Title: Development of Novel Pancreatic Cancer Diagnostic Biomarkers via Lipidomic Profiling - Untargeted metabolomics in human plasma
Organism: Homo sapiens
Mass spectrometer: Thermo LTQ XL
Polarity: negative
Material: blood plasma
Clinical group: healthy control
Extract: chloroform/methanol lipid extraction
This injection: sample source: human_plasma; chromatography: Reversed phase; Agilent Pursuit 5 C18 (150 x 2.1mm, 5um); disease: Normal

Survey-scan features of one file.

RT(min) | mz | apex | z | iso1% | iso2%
5.98 | 187.1 | 4.4e4 | - | - | -
5.98 | 285.2 | 1.9e4 | - | - | -
6.00 | 381.3 | 2.1e4 | - | - | -
6.03 | 130.0 | 3.1e4 | - | - | -
6.07 | 446.4 | 2.9e4 | - | - | -
6.11 | 316.9 | 5.6e4 | - | - | -
6.13 | 170.9 | 2.0e4 | - | - | -
6.14 | 249.0 | 1.3e5 | - | - | -
6.14 | 729.6 | 4.0e4 | 1 | 53 | -
6.14 | 238.9 | 3.0e4 | - | - | -
6.14 | 306.9 | 1.8e4 | - | - | -
6.17 | 699.6 | 2.2e4 | - | - | -
6.17 | 709.6 | 2.1e4 | - | - | -
6.23 | 719.5 | 1.6e5 | 1 | 40 | -
6.23 | 787.5 | 1.7e4 | - | - | -
6.27 | 653.6 | 7.1e4 | 1 | 43 | -
6.27 | 643.6 | 3.7e4 | - | - | -
6.33 | 813.5 | 1.9e4 | - | - | -
6.36 | 745.5 | 1.8e5 | 1 | 43 | 11
6.42 | 554.5 | 2.1e4 | - | - | -
6.46 | 157.0 | 2.4e4 | - | - | -
6.46 | 130.0 | 2.0e4 | - | - | -
6.46 | 239.0 | 1.7e4 | - | - | -
6.46 | 243.2 | 1.5e4 | - | - | -
6.47 | 215.2 | 1.7e4 | - | - | -
6.47 | 293.2 | 1.5e4 | - | - | -
6.48 | 249.0 | 8.4e4 | - | - | -
6.50 | 316.9 | 3.2e4 | - | - | -
6.53 | 91.0 | 2.0e4 | - | - | -
6.56 | 580.5 | 1.9e4 | - | - | -
6.58 | 733.5 | 8.8e4 | 1 | 45 | -
6.67 | 138.0 | 2.6e4 | - | - | -
6.67 | 800.5 | 2.6e4 | - | - | -
6.67 | 239.1 | 1.7e4 | - | - | -
6.70 | 250.1 | 7.5e4 | - | - | -
6.70 | 155.0 | 4.7e4 | - | - | -
6.70 | 91.0 | 1.7e4 | - | - | -
6.71 | 129.0 | 2.3e4 | - | - | -
6.75 | 824.5 | 1.7e5 | 1 | 47 | 13
6.83 | 131.1 | 1.3e4 | - | - | -
6.84 | 851.6 | 1.3e4 | - | - | -
6.86 | 181.0 | 2.3e4 | - | - | -
6.87 | 800.5 | 3.0e4 | 1 | 48 | -
6.87 | 233.2 | 1.3e4 | - | - | -
6.91 | 815.5 | 1.1e4 | - | - | -
6.92 | 737.5 | 1.1e4 | - | - | -
6.93 | 747.6 | 3.5e5 | 1 | 43 | 11
7.05 | 850.6 | 1.2e5 | 1 | 54 | 15
7.11 | 762.5 | 1.2e4 | - | - | -
7.14 | 773.6 | 1.7e4 | - | - | -
7.15 | 776.5 | 1.8e4 | - | - | -
7.22 | 582.5 | 2.1e4 | 1 | 46 | -
7.23 | 826.6 | 1.5e5 | 1 | 51 | 14
7.27 | 251.1 | 1.0e4 | - | - | -
7.28 | 91.0 | 2.2e4 | - | - | -
7.28 | 115.2 | 1.0e4 | - | - | -
7.28 | 145.8 | 9.2e3 | - | - | -
7.30 | 749.6 | 1.6e4 | - | - | -
7.32 | 853.6 | 1.0e4 | - | - | -
7.33 | 802.6 | 1.9e5 | 1 | 47 | 12
7.38 | 103.0 | 3.3e4 | - | - | -
7.38 | 129.0 | 3.0e4 | - | - | -
7.38 | 127.0 | 1.1e4 | - | - | -
7.47 | 746.5 | 2.1e4 | 1 | 48 | -
7.51 | 828.6 | 3.9e4 | 1 | 52 | -
7.51 | 344.0 | 1.2e4 | - | - | -
7.55 | 138.0 | 1.3e4 | - | - | -
7.56 | 115.2 | 1.1e4 | - | - | -
7.56 | 145.8 | 9.9e3 | - | - | -
7.59 | 852.6 | 7.0e4 | 1 | 57 | 17
7.67 | 127.0 | 4.2e4 | - | - | -
7.67 | 293.2 | 2.6e4 | - | - | -
7.67 | 111.0 | 2.4e4 | - | - | -
7.67 | 187.1 | 2.2e4 | - | - | -
7.67 | 201.1 | 2.1e4 | - | - | -
7.68 | 495.3 | 6.7e4 | 1 | 30 | -
7.68 | 722.5 | 6.7e4 | 1 | 44 | -
7.68 | 469.3 | 5.0e4 | - | - | -
7.68 | 141.0 | 2.8e4 | - | - | -
7.68 | 299.3 | 2.1e4 | - | - | -
7.72 | 113.0 | 2.2e6 | 1 | 2 | -
7.73 | 748.5 | 7.8e4 | 1 | 49 | -
7.74 | 344.0 | 2.0e4 | - | - | -
7.79 | 181.0 | 9.3e4 | - | - | -
7.79 | 130.0 | 6.1e4 | - | - | -
7.79 | 581.5 | 2.4e4 | - | - | -
7.79 | 139.0 | 2.0e4 | - | - | -
7.79 | 381.4 | 1.5e4 | - | - | -
7.80 | 249.0 | 7.4e4 | - | - | -
7.80 | 157.0 | 5.6e4 | - | - | -
7.82 | 229.2 | 1.6e4 | - | - | -
7.84 | 111.0 | 2.7e4 | - | - | -
7.87 | 812.6 | 2.1e4 | - | - | -
7.89 | 138.0 | 1.5e4 | - | - | -
7.89 | 816.6 | 1.4e4 | - | - | -
7.93 | 775.6 | 7.5e4 | 1 | 47 | -
7.93 | 115.2 | 1.1e4 | - | - | -
7.96 | 778.6 | 3.5e4 | 1 | 43 | -
7.99 | 878.6 | 5.3e4 | 1 | 51 | -
8.07 | 103.0 | 3.8e4 | - | - | -
8.07 | 129.0 | 3.3e4 | - | - | -
8.11 | 804.6 | 1.5e5 | 1 | 44 | 12
8.11 | 145.8 | 8.3e3 | - | - | -
8.18 | 91.0 | 1.8e4 | - | - | -
8.25 | 115.2 | 9.7e3 | - | - | -
8.26 | 854.6 | 8.2e4 | 1 | 49 | 15
8.28 | 251.1 | 1.0e4 | - | - | -
8.30 | 201.1 | 1.0e4 | - | - | -
8.32 | 233.2 | 1.1e4 | - | - | -
8.35 | 138.0 | 1.5e4 | - | - | -
8.35 | 159.1 | 1.3e4 | - | - | -
8.36 | 250.1 | 6.2e4 | - | - | -
8.44 | 830.6 | 1.1e5 | - | - | -
8.50 | 831.6 | 5.1e4 | 1 | 28 | -
8.54 | 774.5 | 1.2e4 | - | - | -
8.54 | 344.0 | 1.1e4 | - | - | -
8.55 | 239.1 | 1.2e4 | - | - | -
8.71 | 344.0 | 1.2e4 | - | - | -
8.83 | 129.0 | 1.3e4 | - | - | -
8.86 | 856.6 | 2.5e4 | - | - | -
8.86 | 219.0 | 1.2e4 | - | - | -
8.86 | 111.0 | 1.2e4 | - | - | -
9.00 | 103.0 | 5.2e4 | - | - | -
9.00 | 238.9 | 3.3e4 | - | - | -
9.00 | 130.0 | 3.2e4 | - | - | -
9.00 | 145.1 | 2.6e4 | - | - | -
9.00 | 157.0 | 2.5e4 | - | - | -
9.00 | 138.0 | 2.0e4 | - | - | -
9.00 | 105.0 | 1.8e4 | - | - | -
9.05 | 249.0 | 1.4e5 | - | - | -
9.05 | 170.9 | 1.8e4 | - | - | -
9.05 | 201.1 | 1.8e4 | - | - | -
9.06 | 316.9 | 5.9e4 | - | - | -
9.06 | 159.1 | 2.1e4 | - | - | -
9.06 | 306.9 | 1.9e4 | - | - | -
9.06 | 384.9 | 1.7e4 | - | - | -
9.06 | 229.2 | 1.5e4 | - | - | -
9.22 | 803.6 | 3.6e4 | 1 | 50 | -
9.25 | 829.6 | 2.6e4 | 1 | 54 | -
9.34 | 219.0 | 1.1e4 | - | - | -
9.40 | 832.6 | 3.5e4 | 1 | 49 | -
9.41 | 91.0 | 1.5e4 | - | - | -
9.44 | 129.0 | 1.9e4 | - | - | -
9.44 | 111.0 | 1.7e4 | - | - | -
9.49 | 127.0 | 1.2e4 | - | - | -
9.50 | 855.7 | 3.9e4 | 1 | 54 | -
9.50 | 233.2 | 9.9e3 | - | - | -
9.55 | 239.0 | 1.0e4 | - | - | -
9.73 | 157.0 | 2.1e4 | - | - | -
9.82 | 105.0 | 1.8e4 | - | - | -
9.82 | 306.9 | 1.7e4 | - | - | -
10.20 | 113.0 | 5.3e5 | - | - | -
10.20 | 173.1 | 5.4e4 | - | - | -
10.20 | 187.1 | 3.0e4 | - | - | -
10.20 | 159.1 | 2.3e4 | - | - | -
10.20 | 229.2 | 2.1e4 | - | - | -
10.20 | 293.2 | 1.6e4 | - | - | -
10.24 | 201.1 | 2.2e4 | - | - | -
10.26 | 215.2 | 1.5e4 | - | - | -
10.57 | 316.9 | 7.5e4 | - | - | -
10.57 | 238.9 | 4.0e4 | - | - | -
10.58 | 103.0 | 5.3e4 | - | - | -
10.58 | 105.0 | 1.8e4 | - | - | -
10.60 | 249.0 | 1.6e5 | - | - | -
10.60 | 181.0 | 1.5e5 | - | - | -
10.60 | 175.0 | 4.3e4 | - | - | -
10.60 | 130.0 | 4.1e4 | - | - | -
10.60 | 306.9 | 2.7e4 | - | - | -
10.60 | 384.9 | 2.7e4 | - | - | -
10.60 | 243.0 | 2.3e4 | - | - | -
10.60 | 170.9 | 2.3e4 | - | - | -
10.60 | 227.0 | 2.2e4 | - | - | -
10.65 | 159.1 | 1.8e4 | - | - | -
10.73 | 91.0 | 1.3e4 | - | - | -
10.78 | 831.7 | 4.0e4 | 1 | 52 | -
10.78 | 111.0 | 2.1e4 | - | - | -
10.78 | 127.0 | 1.4e4 | - | - | -
10.83 | 857.7 | 8.8e4 | 1 | 52 | 15
10.83 | 129.0 | 2.2e4 | - | - | -
10.90 | 233.2 | 1.1e4 | - | - | -
10.91 | 159.1 | 1.2e4 | - | - | -
11.07 | 201.1 | 1.7e4 | - | - | -
11.12 | 229.2 | 1.3e4 | - | - | -
11.20 | 159.1 | 1.8e4 | - | - | -
11.23 | 157.0 | 1.5e4 | - | - | -
11.32 | 666.6 | 2.6e4 | - | - | -
11.36 | 692.6 | 4.6e4 | 1 | 44 | -
11.36 | 682.6 | 2.0e4 | - | - | -
11.49 | 384.9 | 2.9e4 | - | - | -
11.56 | 105.0 | 2.1e4 | - | - | -
11.75 | 201.1 | 2.0e4 | - | - | -
11.80 | 159.1 | 2.2e4 | - | - | -
11.80 | 138.0 | 1.8e4 | - | - | -
11.80 | 229.2 | 1.7e4 | - | - | -
11.87 | 845.7 | 2.7e4 | - | - | -
12.12 | 159.1 | 1.7e4 | - | - | -
12.14 | 157.0 | 1.5e4 | - | - | -
12.17 | 229.2 | 1.6e4 | - | - | -
12.35 | 105.0 | 2.7e4 | - | - | -
12.41 | 680.6 | 2.2e4 | - | - | -
12.42 | 384.9 | 3.6e4 | - | - | -
12.45 | 240.9 | 1.8e4 | - | - | -
12.76 | 306.9 | 3.4e4 | - | - | -
12.93 | 145.1 | 2.1e4 | - | - | -
12.94 | 201.1 | 2.3e4 | - | - | -
12.94 | 229.2 | 1.8e4 | - | - | -
13.07 | 859.7 | 3.2e4 | 1 | 53 | -
13.19 | 157.0 | 1.9e4 | - | - | -
13.19 | 159.1 | 1.9e4 | - | - | -
13.58 | 694.6 | 4.7e4 | - | - | -
13.58 | 240.9 | 1.9e4 | - | - | -
13.64 | 684.6 | 3.2e4 | - | - | -
15.13 | 187.1 | 2.4e4 | - | - | -
15.16 | 201.1 | 1.7e4 | - | - | -
15.24 | 310.9 | 1.7e4 | - | - | -
15.34 | 138.0 | 1.7e4 | - | - | -
15.76 | 147.0 | 1.9e4 | - | - | -
16.37 | 310.9 | 1.8e4 | - | - | -
16.56 | 310.9 | 1.7e4 | - | - | -
17.10 | 139.0 | 2.4e4 | - | - | -
17.19 | 147.0 | 7.8e4 | - | - | -
17.19 | 119.9 | 4.0e4 | - | - | -
17.49 | 170.9 | 6.4e4 | - | - | -
17.53 | 238.9 | 1.1e5 | - | - | -
17.54 | 249.0 | 5.8e5 | - | - | -
17.54 | 316.9 | 3.1e5 | - | - | -
17.54 | 384.9 | 1.2e5 | - | - | -
17.54 | 362.9 | 1.0e5 | - | - | -
17.54 | 306.9 | 9.2e4 | - | - | -
17.57 | 378.9 | 7.9e4 | - | - | -
17.58 | 310.9 | 1.5e5 | - | - | -
17.59 | 295.0 | 1.5e5 | - | - | -
17.63 | 159.0 | 5.7e5 | 1 | 12 | 17
17.63 | 227.0 | 3.2e5 | - | - | -
17.63 | 288.9 | 1.5e5 | - | - | -
17.63 | 304.9 | 9.2e4 | - | - | -
17.63 | 148.9 | 8.4e4 | - | - | -
17.63 | 216.9 | 6.9e4 | - | - | -
17.67 | 191.9 | 7.1e4 | - | - | -
17.69 | 129.0 | 4.2e4 | - | - | -
17.70 | 232.9 | 1.0e5 | - | - | -
17.91 | 119.9 | 7.7e4 | - | - | -
17.95 | 147.0 | 1.4e5 | - | - | -
18.08 | 91.0 | 3.0e5 | - | - | -
18.08 | 344.0 | 7.3e4 | - | - | -
18.24 | 306.9 | 6.7e4 | - | - | -
18.33 | 306.9 | 5.3e4 | - | - | -
18.37 | 97.0 | 5.2e4 | - | - | -
18.46 | 91.0 | 2.9e5 | - | - | -
18.60 | 91.0 | 4.2e5 | - | - | -
18.61 | 97.0 | 5.0e4 | - | - | -
18.67 | 306.9 | 5.3e4 | - | - | -
18.74 | 119.9 | 4.4e4 | - | - | -
18.82 | 91.0 | 7.7e5 | - | - | -
18.82 | 306.9 | 6.9e4 | - | - | -
19.03 | 91.0 | 5.5e5 | - | - | -
19.13 | 91.0 | 5.6e5 | - | - | -
19.18 | 378.9 | 5.7e4 | - | - | -
19.57 | 91.0 | 2.6e5 | - | - | -
19.68 | 91.0 | 3.1e5 | - | - | -
19.82 | 306.9 | 4.9e4 | - | - | -
